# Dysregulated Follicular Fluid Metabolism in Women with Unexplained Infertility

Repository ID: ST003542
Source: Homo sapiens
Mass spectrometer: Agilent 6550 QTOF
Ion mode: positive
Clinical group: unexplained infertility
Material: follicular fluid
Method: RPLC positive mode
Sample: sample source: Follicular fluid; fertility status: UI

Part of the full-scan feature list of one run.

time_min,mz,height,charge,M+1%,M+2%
5.28,367.2028,2.2e3,-,-,-
5.28,450.2994,2.0e3,-,-,-
5.33,125.0946,1.7e4,-,-,-
5.33,385.2026,1.2e4,1,30,-
5.33,139.0726,9.2e3,-,-,-
5.33,477.3019,8.1e3,-,-,-
5.33,155.1040,7.7e3,-,-,-
5.33,216.1922,7.4e3,-,-,-
5.33,317.1174,6.4e3,-,-,-
5.33,226.1410,5.4e3,-,-,-
5.33,269.1705,5.2e3,-,-,-
5.33,380.2726,5.2e3,-,-,-
5.33,299.1810,5.1e3,-,-,-
5.33,331.2223,4.7e3,-,-,-
5.33,257.1704,4.2e3,-,-,-
5.33,249.1447,4.0e3,-,-,-
5.33,184.1304,3.5e3,-,-,-
5.33,200.1614,3.3e3,-,-,-
5.33,163.1452,3.1e3,-,-,-
5.33,173.1297,3.0e3,-,-,-
5.33,270.0577,2.7e3,-,-,-
5.33,394.2735,2.7e3,-,-,-
5.33,168.0703,2.6e3,-,-,-
5.33,369.2184,2.5e3,-,-,-
5.33,362.2468,2.3e3,-,-,-
5.33,337.1951,1.8e3,-,-,-
5.39,333.1474,1.7e4,-,-,-
5.39,179.1030,1.7e4,-,-,-
5.39,281.1905,1.4e4,-,-,-
5.39,181.1194,8.1e3,-,-,-
5.39,369.1819,8.1e3,-,-,-
5.39,205.1187,6.9e3,-,-,-
5.39,212.1253,6.7e3,-,-,-
5.39,198.1817,6.3e3,-,-,-
5.39,233.1128,4.4e3,-,-,-
5.39,306.1635,4.4e3,-,-,-
5.39,207.1339,3.5e3,-,-,-
5.39,326.2476,3.4e3,-,-,-
5.39,372.1610,3.2e3,-,-,-
5.39,386.2380,2.9e3,-,-,-
